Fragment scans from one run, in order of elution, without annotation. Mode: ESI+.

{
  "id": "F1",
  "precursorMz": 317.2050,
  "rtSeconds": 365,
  "peakList": [[106.0832, 119], [157.0981, 108], [197.0721, 123], [254.2458, 630], [255.2528, 298], [263.2415, 132], [298.2364, 121], [317.2072, 1000]]
}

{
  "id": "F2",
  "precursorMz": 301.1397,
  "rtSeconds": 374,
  "peakList": [[239.2264, 202], [245.0734, 92], [245.1543, 94], [284.2482, 108], [285.2516, 100], [301.1381, 1000]]
}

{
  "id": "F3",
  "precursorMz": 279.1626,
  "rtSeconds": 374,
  "peakList": [[123.0845, 121], [133.1062, 153], [138.1094, 196], [149.0219, 1000], [161.1308, 137], [175.1499, 110], [205.0930, 166], [206.0363, 90], [223.0945, 101], [251.1971, 97], [261.1800, 85], [274.1061, 119], [277.2509, 72]]
}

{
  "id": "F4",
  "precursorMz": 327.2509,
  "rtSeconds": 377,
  "peakList": [[127.1117, 533], [135.1185, 889], [143.0876, 1000], [185.0312, 667], [187.0260, 300], [201.1195, 533], [228.0967, 211], [265.1356, 411], [266.2597, 689], [325.2615, 422]]
}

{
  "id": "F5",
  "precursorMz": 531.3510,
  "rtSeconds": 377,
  "peakList": [[97.0650, 104], [97.1031, 60], [102.0650, 68], [103.0351, 74], [189.1150, 109], [189.1613, 52], [192.1342, 51], [193.1167, 67], [199.1334, 49], [201.1543, 70], [202.0873, 62], [203.1769, 50], [229.1443, 51], [229.9225, 64], [283.2200, 51], [311.2691, 58], [331.1624, 51], [343.2603, 61], [367.2174, 60], [372.2444, 53], [387.2375, 59], [466.3371, 51], [471.3358, 121], [513.3467, 85], [516.3143, 64], [529.2144, 50], [529.3610, 65], [531.3495, 1000]]
}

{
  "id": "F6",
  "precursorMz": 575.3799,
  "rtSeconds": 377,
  "peakList": [[172.1037, 101], [174.1029, 73], [176.0800, 63], [221.1372, 63], [227.1287, 126], [247.0753, 81], [249.1456, 68], [254.1721, 78], [273.1844, 60], [285.1415, 109], [285.1893, 58], [287.2212, 70], [294.1465, 60], [347.2703, 65], [351.2156, 63], [358.2045, 81], [367.2242, 63], [385.1236, 59], [475.0770, 78], [528.7673, 64], [539.3255, 144], [555.3387, 69], [555.4046, 76], [557.3285, 94], [558.3422, 64], [573.3369, 80], [573.3633, 84], [575.3751, 1000]]
}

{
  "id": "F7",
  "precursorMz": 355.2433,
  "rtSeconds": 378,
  "peakList": [[83.0856, 127], [101.0371, 119], [113.0777, 109], [125.0572, 136], [127.0938, 80], [151.0754, 110], [167.1063, 69], [276.1295, 51], [292.0865, 103], [313.2932, 61], [317.2288, 47], [324.3075, 81], [331.3027, 183], [332.3069, 87], [334.3041, 78], [337.2398, 96], [348.1951, 61], [349.3104, 168], [353.2396, 109], [353.3539, 130], [355.2451, 1000]]
}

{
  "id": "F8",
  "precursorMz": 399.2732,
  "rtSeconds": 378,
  "peakList": [[104.0451, 106], [139.1058, 69], [143.0700, 90], [177.0924, 87], [179.1432, 79], [222.2023, 47], [227.1331, 73], [227.1958, 73], [263.0850, 99], [265.2708, 69], [268.1677, 54], [297.2841, 88], [297.6890, 81], [299.1685, 73], [300.3250, 39], [309.2749, 180], [310.2763, 39], [310.3061, 57], [336.3216, 69], [338.8956, 40], [345.2701, 22], [356.1700, 93], [363.2423, 58], [381.2841, 55], [399.2707, 1000]]
}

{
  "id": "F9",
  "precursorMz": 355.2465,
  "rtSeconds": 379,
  "peakList": [[101.0437, 73], [105.0627, 91], [174.1308, 91], [181.0783, 55], [181.1193, 86], [208.1427, 73], [217.1574, 66], [263.0645, 68], [297.2486, 115], [313.2959, 43], [324.3263, 91], [331.2976, 209], [332.3421, 20], [353.3536, 317], [355.2440, 1000]]
}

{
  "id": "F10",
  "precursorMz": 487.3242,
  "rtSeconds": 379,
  "peakList": [[97.0560, 70], [97.1002, 93], [119.0886, 68], [173.1342, 136], [174.0708, 68], [181.1232, 53], [195.1786, 88], [203.1821, 82], [204.1185, 52], [209.1070, 59], [211.0966, 53], [221.1338, 75], [223.2044, 96], [235.0941, 67], [255.1424, 56], [255.2144, 53], [281.1870, 67], [297.2295, 67], [301.1456, 92], [314.1923, 72], [336.9651, 50], [337.3057, 56], [427.2810, 52], [450.3217, 75], [451.3105, 91], [460.2801, 72], [485.2495, 93], [487.3223, 1000]]
}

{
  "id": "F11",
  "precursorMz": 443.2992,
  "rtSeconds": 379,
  "peakList": [[95.0838, 68], [153.0938, 33], [209.1229, 138], [213.1520, 92], [221.1151, 106], [229.2057, 62], [249.0791, 69], [258.1801, 94], [290.0533, 65], [325.3208, 55], [340.3145, 51], [343.2625, 30], [391.2049, 23], [394.2968, 68], [407.1522, 59], [407.2909, 15], [424.3513, 41], [443.2971, 1000]]
}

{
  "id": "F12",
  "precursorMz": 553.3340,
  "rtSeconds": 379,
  "peakList": [[111.0743, 44], [133.1044, 40], [174.1208, 51], [177.1071, 75], [209.0735, 46], [225.1103, 45], [227.1978, 38], [228.2245, 41], [229.2262, 48], [233.1532, 39], [243.0562, 39], [265.1455, 39], [267.1199, 46], [279.0936, 46], [311.2975, 44], [323.1960, 40], [365.2324, 53], [367.2816, 62], [371.2472, 48], [373.2531, 48], [387.2422, 79], [393.2435, 64], [410.2133, 43], [521.1262, 41], [539.3100, 65], [550.4196, 42], [551.3521, 76], [553.3330, 1000]]
}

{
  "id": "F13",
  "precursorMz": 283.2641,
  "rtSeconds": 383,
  "peakList": [[95.0847, 360], [97.1070, 70], [115.0798, 290], [125.0949, 269], [129.0850, 339], [143.1058, 258], [149.1358, 441], [153.1329, 317], [161.1116, 263], [171.1428, 161], [191.1790, 333], [205.1961, 151], [210.1894, 253], [211.1702, 296], [217.1530, 247], [222.7647, 317], [224.0547, 194], [225.1982, 339], [228.2013, 161], [241.2092, 242], [247.2086, 161], [247.2384, 1000], [249.2614, 290], [249.9017, 65], [266.8367, 97]]
}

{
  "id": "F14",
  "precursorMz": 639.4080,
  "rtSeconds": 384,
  "peakList": [[117.0909, 76], [123.0786, 33], [157.1005, 51], [184.0703, 55], [185.0777, 42], [191.1066, 50], [223.1481, 53], [225.1285, 47], [241.1935, 64], [245.1709, 36], [250.1198, 52], [269.1816, 37], [291.1958, 38], [317.1975, 37], [339.1464, 33], [371.2550, 36], [408.3167, 35], [431.3057, 35], [435.3260, 36], [513.2516, 43], [551.3349, 40], [554.2844, 34], [611.2728, 43], [625.3793, 43], [636.4644, 42], [637.3701, 36], [637.3954, 40], [639.4094, 1000]]
}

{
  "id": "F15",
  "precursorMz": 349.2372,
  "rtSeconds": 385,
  "peakList": [[109.1062, 138], [215.1326, 114], [236.1641, 103], [263.2089, 122], [271.0673, 111], [347.1832, 114], [347.2179, 146], [349.2357, 1000]]
}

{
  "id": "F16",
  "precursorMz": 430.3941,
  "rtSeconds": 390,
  "peakList": [[97.0622, 122], [99.1122, 25], [113.1292, 49], [143.0632, 48], [158.1086, 72], [159.1153, 62], [171.1186, 78], [193.1612, 41], [213.1672, 49], [227.1199, 69], [235.2018, 60], [237.2208, 35], [239.1555, 76], [269.2485, 38], [296.2580, 59], [311.2948, 1000], [312.2970, 152], [324.3289, 85], [325.2361, 32], [325.3321, 61], [355.2592, 39], [369.2993, 33], [383.1774, 38], [385.1792, 26], [404.2844, 29], [412.3216, 40], [428.3785, 51], [430.3898, 883]]
}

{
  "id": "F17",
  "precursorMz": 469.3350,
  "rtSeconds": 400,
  "peakList": [[97.0610, 249], [177.1274, 177], [179.1160, 142], [181.0923, 208], [188.1541, 151], [189.1674, 173], [191.1444, 148], [195.1315, 189], [205.1552, 155], [220.0007, 189], [238.1484, 205], [242.1542, 161], [253.2186, 208], [270.1898, 148], [271.2039, 148], [277.2071, 180], [287.1677, 155], [320.1653, 202], [351.2444, 256], [391.2975, 271], [409.3224, 155], [411.3006, 218], [426.2015, 155], [427.1978, 145], [431.3394, 148], [451.3198, 536], [451.3743, 221], [469.3335, 1000]]
}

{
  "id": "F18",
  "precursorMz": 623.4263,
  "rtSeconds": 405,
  "peakList": [[101.0738, 84], [156.0897, 84], [165.1009, 76], [203.1866, 169], [227.9258, 127], [246.9288, 136], [247.9903, 76], [259.1779, 76], [267.1773, 82], [269.9393, 99], [274.9334, 92], [283.2625, 176], [285.9569, 105], [289.9417, 182], [290.9312, 98], [292.9268, 75], [309.9556, 166], [322.2541, 96], [331.9520, 100], [335.2229, 85], [351.9593, 106], [393.9666, 130], [477.9865, 102], [540.0201, 163], [540.3517, 101], [605.4213, 104], [621.3931, 79], [623.4315, 1000]]
}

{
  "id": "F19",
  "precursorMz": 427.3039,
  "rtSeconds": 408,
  "peakList": [[95.0845, 157], [151.0962, 96], [155.0665, 71], [157.0984, 71], [167.1466, 92], [170.0507, 122], [177.1195, 124], [179.1061, 113], [183.1246, 170], [208.9492, 155], [215.1736, 124], [217.1482, 84], [243.1722, 117], [265.2377, 109], [289.2351, 88], [307.2398, 94], [314.0864, 136], [318.1906, 115], [325.3266, 115], [333.2471, 90], [347.3208, 122], [389.3005, 132], [391.3094, 73], [393.3415, 174], [409.3477, 151], [421.2348, 99], [425.2963, 113], [427.3070, 1000]]
}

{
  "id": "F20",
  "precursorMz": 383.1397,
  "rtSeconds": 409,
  "peakList": [[93.0681, 203], [119.0815, 163], [125.1301, 196], [149.1296, 242], [152.0591, 82], [174.1333, 137], [219.1761, 154], [228.0952, 415], [233.0326, 353], [233.0739, 111], [234.0380, 248], [245.0676, 268], [275.2696, 199], [281.1707, 173], [283.2462, 59], [301.1432, 141], [319.2254, 163], [327.0763, 1000], [328.0764, 291], [328.1028, 193], [329.0912, 82], [345.1027, 111], [364.3155, 88], [367.2896, 124], [381.3457, 320], [383.1354, 664]]
}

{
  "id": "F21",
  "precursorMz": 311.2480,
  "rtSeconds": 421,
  "peakList": [[135.1156, 171], [209.1077, 1000], [213.9973, 511], [227.0995, 682], [270.1754, 569], [275.2838, 580], [293.1841, 511], [293.2902, 932], [294.2099, 523], [294.2839, 398]]
}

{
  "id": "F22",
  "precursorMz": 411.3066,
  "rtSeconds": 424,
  "peakList": [[107.0628, 55], [177.1268, 132], [191.1853, 138], [197.0796, 108], [301.2623, 79], [317.3121, 142], [353.1471, 71], [353.3221, 69], [391.3049, 67], [395.3553, 126], [396.3673, 75], [411.3097, 1000]]
}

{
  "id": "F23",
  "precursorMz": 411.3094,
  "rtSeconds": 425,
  "peakList": [[157.0879, 557], [183.1196, 1000], [191.1425, 304], [261.0509, 252], [285.2446, 348], [326.2555, 452], [340.1487, 330], [340.6687, 287], [365.2288, 261], [371.3804, 209], [388.2161, 374], [393.3412, 522], [394.3680, 148], [409.2493, 113], [409.2982, 409]]
}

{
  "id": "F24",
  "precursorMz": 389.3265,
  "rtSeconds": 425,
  "peakList": [[97.0650, 1000], [98.0673, 353], [99.0860, 291], [115.0737, 202], [116.0812, 118], [163.0736, 265], [171.0809, 265], [196.1222, 118], [201.0416, 154], [207.2077, 184], [210.8572, 85], [239.2333, 235], [255.1148, 162], [296.3302, 434], [313.2700, 136], [326.2201, 188], [329.2794, 147], [353.3031, 316], [369.3931, 136], [371.3105, 382], [372.3271, 191], [386.9035, 140], [387.3147, 129]]
}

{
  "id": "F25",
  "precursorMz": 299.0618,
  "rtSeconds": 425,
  "peakList": [[105.8756, 50], [248.9910, 107], [250.9914, 109], [256.2639, 135], [256.2903, 83], [257.2458, 153], [266.9994, 44], [267.9961, 192], [268.9885, 79], [281.0480, 79], [282.2404, 107], [285.0476, 81], [299.0630, 1000]]
}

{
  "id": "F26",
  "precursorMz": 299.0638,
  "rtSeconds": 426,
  "peakList": [[95.0825, 139], [109.1001, 152], [139.1194, 163], [183.1388, 213], [257.2627, 125], [267.0048, 100], [268.9870, 213], [283.0280, 197], [297.1464, 144], [299.0632, 1000]]
}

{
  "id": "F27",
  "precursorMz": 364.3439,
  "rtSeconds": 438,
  "peakList": [[89.0568, 62], [109.0590, 33], [133.0880, 81], [151.0956, 460], [152.1017, 39], [166.1176, 26], [285.2829, 45], [347.3151, 1000], [348.3213, 171], [349.3188, 33]]
}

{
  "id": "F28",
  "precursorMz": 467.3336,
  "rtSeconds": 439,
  "peakList": [[113.1355, 91], [119.0852, 77], [127.1504, 111], [133.0887, 98], [135.0847, 102], [143.0830, 135], [165.1241, 75], [175.1079, 72], [177.1185, 84], [191.1109, 95], [193.0819, 65], [193.1599, 77], [195.1048, 96], [203.1776, 85], [209.1160, 91], [217.1024, 75], [283.2762, 89], [307.3047, 67], [315.2076, 99], [327.2848, 111], [363.2834, 68], [395.2689, 94], [409.3506, 64], [415.0319, 77], [459.3011, 71], [465.3242, 78], [465.3690, 98], [467.3343, 1000]]
}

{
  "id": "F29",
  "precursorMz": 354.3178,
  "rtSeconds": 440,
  "peakList": [[95.0877, 117], [99.0648, 96], [115.0659, 94], [117.0730, 94], [131.0846, 121], [147.0798, 69], [149.0904, 42], [180.1406, 75], [195.1995, 71], [265.7848, 33], [285.2524, 104], [313.2854, 150], [314.3014, 102], [329.2849, 75], [331.3021, 1000], [332.3055, 171], [349.3168, 206], [351.1770, 163], [354.3143, 365]]
}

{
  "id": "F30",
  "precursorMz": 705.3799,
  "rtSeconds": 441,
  "peakList": [[99.0830, 23], [121.1056, 22], [137.0582, 20], [161.1199, 24], [167.0805, 21], [177.1139, 27], [217.1608, 22], [228.1864, 28], [239.0895, 33], [241.0747, 20], [242.1304, 19], [277.2087, 26], [283.2592, 19], [377.1758, 20], [585.4409, 94], [586.4320, 51], [601.4293, 30], [625.4271, 22], [625.4893, 38], [626.5090, 26], [627.4841, 25], [651.4127, 20], [659.4446, 20], [690.4670, 20], [701.4456, 41], [703.4397, 38], [703.4822, 21], [705.3837, 1000]]
}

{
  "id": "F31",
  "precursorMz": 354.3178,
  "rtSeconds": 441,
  "peakList": [[77.0024, 52], [85.1011, 71], [86.0443, 65], [95.0181, 53], [99.0681, 63], [117.0750, 75], [139.1139, 50], [147.0845, 65], [148.0799, 52], [151.1019, 47], [203.1857, 44], [209.1573, 49], [211.0564, 50], [247.2152, 47], [268.2363, 49], [271.2483, 51], [295.2827, 40], [313.2937, 242], [319.3126, 91], [321.2799, 55], [331.3041, 838], [332.3080, 180], [332.3713, 73], [333.2971, 59], [336.3398, 57], [349.3080, 32], [350.3187, 32], [354.3188, 1000]]
}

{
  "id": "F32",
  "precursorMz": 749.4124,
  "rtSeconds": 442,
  "peakList": [[87.0447, 37], [119.0821, 22], [133.0871, 35], [159.1201, 28], [167.1086, 23], [175.1312, 27], [195.1023, 22], [219.2090, 21], [256.1543, 26], [283.1815, 30], [283.2741, 22], [347.2379, 25], [348.1674, 31], [390.0692, 26], [423.3047, 35], [435.2335, 21], [629.4626, 85], [648.4592, 23], [648.4937, 29], [649.4775, 32], [669.4493, 23], [669.5044, 63], [670.5192, 34], [690.4329, 27], [746.4550, 25], [746.4926, 23], [747.4695, 53], [749.4095, 1000]]
}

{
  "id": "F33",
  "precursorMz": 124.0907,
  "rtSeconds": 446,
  "peakList": [[124.0396, 209], [124.0874, 1000]]
}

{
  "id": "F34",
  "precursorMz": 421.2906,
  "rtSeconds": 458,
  "peakList": [[90.0648, 100], [133.0851, 93], [151.0978, 90], [155.0345, 78], [173.1293, 79], [177.1146, 70], [179.1114, 60], [187.1394, 36], [195.1228, 58], [229.0376, 64], [315.1583, 55], [339.2950, 66], [348.2612, 48], [361.3335, 213], [362.3388, 63], [363.3028, 51], [378.2978, 58], [402.9748, 54], [404.3372, 52], [405.2866, 58], [405.3584, 1000], [406.3587, 414], [419.2785, 52], [421.2964, 982]]
}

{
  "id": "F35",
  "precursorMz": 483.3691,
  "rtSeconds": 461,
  "peakList": [[95.0804, 27], [113.0942, 13], [123.1126, 15], [125.0945, 53], [133.0835, 14], [133.1136, 14], [143.1083, 17], [143.1394, 18], [153.0904, 16], [167.1148, 15], [168.1083, 27], [179.1860, 15], [183.1003, 20], [189.1134, 101], [191.1083, 16], [193.1556, 14], [195.1379, 13], [225.0733, 14], [227.1298, 63], [273.1365, 14], [287.2057, 22], [299.2621, 15], [397.2532, 14], [405.2924, 14], [442.0966, 14], [481.2401, 23], [481.3585, 33], [483.3689, 1000]]
}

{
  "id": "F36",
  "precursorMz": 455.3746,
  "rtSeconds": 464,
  "peakList": [[107.0873, 77], [109.0961, 112], [123.0797, 97], [125.0639, 130], [126.0984, 100], [143.1066, 117], [149.1298, 87], [157.0448, 55], [176.1109, 115], [193.1169, 53], [203.1777, 74], [207.1001, 67], [217.1998, 80], [219.2066, 79], [234.0413, 130], [239.2408, 80], [240.2482, 62], [283.1729, 64], [311.1013, 50], [313.2640, 84], [328.1014, 110], [423.3574, 77], [435.3531, 64], [437.3386, 84], [439.3438, 97], [453.2298, 65], [453.3400, 135], [455.3705, 1000]]
}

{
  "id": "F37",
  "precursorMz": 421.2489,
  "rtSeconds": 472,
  "peakList": [[93.0716, 111], [104.0073, 32], [109.0991, 98], [133.0825, 102], [159.1198, 66], [167.1399, 109], [184.1225, 148], [195.1232, 261], [196.9986, 386], [207.2090, 143], [261.9981, 95], [270.2872, 79], [282.2002, 95], [296.2509, 131], [309.1219, 293], [329.1793, 68], [373.3415, 88], [387.2197, 79], [402.3580, 91], [403.3455, 73], [403.3966, 66], [419.3747, 199], [421.2465, 1000]]
}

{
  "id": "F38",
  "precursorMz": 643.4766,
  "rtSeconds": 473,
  "peakList": [[121.0689, 43], [123.0809, 30], [137.1317, 27], [143.0704, 23], [167.1008, 22], [169.0556, 21], [171.0976, 26], [178.1196, 22], [185.1315, 24], [210.1585, 23], [262.1422, 34], [271.1905, 25], [275.1359, 31], [291.2133, 23], [343.1524, 22], [387.1930, 33], [387.7792, 24], [397.3510, 30], [438.2723, 21], [491.3291, 29], [549.3514, 21], [598.4788, 24], [623.3600, 24], [623.5048, 21], [625.4492, 29], [640.4301, 23], [641.4224, 48], [643.4755, 1000]]
}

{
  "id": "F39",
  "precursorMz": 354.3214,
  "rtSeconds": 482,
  "peakList": [[96.0392, 58], [99.0603, 223], [113.0744, 35], [117.0767, 54], [119.0753, 117], [131.0871, 170], [149.0952, 66], [153.1068, 58], [168.1799, 79], [182.1931, 78], [210.1254, 58], [221.0383, 52], [223.1257, 58], [225.1869, 47], [263.1502, 84], [295.2851, 35], [299.2536, 44], [313.2995, 221], [314.2846, 58], [321.1310, 64], [331.3020, 1000], [332.3168, 69], [332.4116, 24], [333.2921, 52], [349.3112, 97], [354.3187, 667]]
}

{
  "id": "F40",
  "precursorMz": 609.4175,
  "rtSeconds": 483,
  "peakList": [[89.0603, 205], [99.1154, 200], [133.0856, 732], [141.0875, 111], [175.1118, 130], [177.1114, 1000], [183.2131, 133], [195.1003, 151], [221.1402, 292], [232.1259, 157], [239.1595, 143], [253.2878, 181], [255.2063, 109], [283.1788, 294], [311.2964, 111], [377.2071, 116], [378.2147, 184], [385.3702, 157], [421.2315, 133], [422.2396, 151], [465.2631, 113], [471.3184, 151], [515.3803, 143], [551.3067, 141], [569.3148, 122], [591.3687, 116], [606.4012, 121], [607.4296, 243]]
}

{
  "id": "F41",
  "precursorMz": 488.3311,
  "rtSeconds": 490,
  "peakList": [[85.1018, 118], [89.0604, 238], [102.0646, 179], [133.0856, 326], [134.0876, 158], [137.0983, 122], [144.0823, 130], [153.1687, 122], [166.0866, 175], [177.1146, 198], [195.1388, 143], [221.1366, 208], [233.0768, 118], [233.1144, 305], [235.1342, 116], [284.1707, 130], [297.3054, 109], [386.3729, 109], [455.3480, 143], [459.2795, 109], [470.3527, 124], [477.3351, 103], [481.2681, 221], [482.2638, 109], [482.2915, 114], [485.3430, 139], [486.3672, 122], [488.3304, 1000]]
}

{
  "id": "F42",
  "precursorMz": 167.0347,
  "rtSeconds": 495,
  "peakList": [[124.0880, 1000], [125.0865, 459], [149.0206, 153]]
}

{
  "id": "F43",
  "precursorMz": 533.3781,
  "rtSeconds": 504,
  "peakList": [[115.0756, 63], [133.0913, 60], [151.1117, 56], [176.1506, 70], [177.1203, 79], [221.1165, 64], [223.1298, 50], [249.1395, 39], [317.2023, 34], [359.1755, 54], [373.3022, 43], [420.2439, 86], [438.3108, 63], [473.3678, 52], [513.3998, 39], [527.4166, 18], [530.4282, 77], [531.3734, 83], [533.3806, 1000]]
}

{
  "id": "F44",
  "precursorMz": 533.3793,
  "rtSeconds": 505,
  "peakList": [[210.1247, 38], [227.2017, 69], [241.1092, 78], [311.2965, 40], [318.7996, 39], [331.1916, 41], [391.2138, 15], [403.1838, 42], [406.3335, 43], [415.3043, 35], [427.2255, 41], [530.4087, 62], [531.3286, 35], [531.3845, 105], [531.4390, 52], [533.3810, 1000]]
}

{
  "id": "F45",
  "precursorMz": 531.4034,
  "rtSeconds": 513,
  "peakList": [[83.0590, 67], [113.0597, 79], [185.1217, 112], [193.1231, 82], [211.1303, 91], [211.1550, 77], [217.1218, 83], [219.1399, 80], [255.1229, 82], [260.1431, 72], [261.1440, 146], [263.1594, 130], [273.1489, 79], [274.1444, 82], [275.1682, 646], [275.2608, 88], [329.2449, 104], [351.2093, 72], [383.3331, 104], [415.3487, 90], [423.3394, 112], [467.3732, 104], [471.2583, 125], [487.3311, 127], [516.2845, 64], [529.2393, 85], [529.4403, 83], [531.4027, 1000]]
}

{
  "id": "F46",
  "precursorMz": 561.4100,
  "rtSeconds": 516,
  "peakList": [[113.0598, 37], [113.1349, 51], [147.1036, 53], [149.0957, 41], [151.0746, 37], [165.1109, 42], [171.1208, 55], [231.1429, 47], [238.9856, 47], [247.0744, 38], [261.1411, 42], [277.1861, 47], [279.1889, 49], [294.9657, 47], [305.1713, 624], [306.1744, 229], [309.1733, 56], [386.3004, 40], [397.3354, 40], [414.3890, 44], [434.0981, 45], [475.3577, 41], [481.3830, 45], [495.1852, 38], [523.4576, 53], [559.4083, 59], [559.4435, 68], [561.4102, 1000]]
}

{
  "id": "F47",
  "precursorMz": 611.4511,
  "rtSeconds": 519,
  "peakList": [[87.0546, 31], [99.0431, 23], [111.0815, 28], [115.0745, 21], [124.0874, 21], [149.0915, 32], [166.1292, 26], [169.0862, 23], [173.0901, 21], [177.1632, 21], [187.1021, 22], [195.1037, 27], [231.1575, 21], [256.0922, 21], [272.2621, 26], [277.1854, 21], [293.1765, 51], [301.2923, 28], [311.1820, 29], [321.2339, 21], [352.1133, 26], [377.3164, 28], [427.3219, 26], [442.3123, 47], [469.1444, 27], [535.4344, 26], [539.3823, 31], [611.4503, 1000]]
}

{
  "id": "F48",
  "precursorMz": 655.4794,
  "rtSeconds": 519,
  "peakList": [[101.0726, 65], [117.0930, 51], [148.0874, 45], [173.1571, 43], [177.0905, 38], [191.1390, 35], [199.0537, 35], [222.1067, 56], [223.1312, 34], [227.1190, 40], [233.1721, 59], [237.1243, 42], [239.1207, 51], [240.1599, 44], [251.1613, 39], [267.1527, 49], [296.2422, 42], [303.1156, 34], [317.1798, 55], [337.2388, 50], [369.2127, 37], [401.2297, 37], [411.3568, 79], [435.3585, 35], [517.4113, 40], [618.4861, 42], [653.4476, 84], [655.4762, 1000]]
}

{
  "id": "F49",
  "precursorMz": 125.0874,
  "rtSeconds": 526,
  "peakList": [[97.0649, 100], [125.0837, 1000]]
}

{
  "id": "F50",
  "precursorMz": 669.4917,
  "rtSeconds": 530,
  "peakList": [[101.0958, 27], [117.0902, 30], [121.0965, 27], [123.0894, 45], [147.1067, 27], [153.1688, 36], [169.0323, 25], [173.1538, 63], [174.1602, 31], [181.0819, 28], [209.1878, 30], [285.2816, 27], [291.2052, 27], [311.1987, 25], [376.1809, 25], [389.3012, 33], [410.3440, 26], [475.3499, 29], [477.3061, 32], [515.3588, 35], [539.4371, 25], [630.4221, 32], [631.4283, 28], [633.4551, 37], [635.4849, 53], [667.3546, 35], [667.4964, 35], [669.4922, 1000]]
}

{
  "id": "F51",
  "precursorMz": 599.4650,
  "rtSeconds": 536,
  "peakList": [[168.0473, 22], [295.1933, 39], [317.1773, 108], [411.3637, 1000], [412.3683, 330], [413.3768, 40]]
}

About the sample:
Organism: Homo sapiens
Mass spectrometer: maXis
Preparation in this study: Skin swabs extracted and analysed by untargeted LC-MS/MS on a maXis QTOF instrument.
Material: skin swab
Clinical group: psoriasis
Title: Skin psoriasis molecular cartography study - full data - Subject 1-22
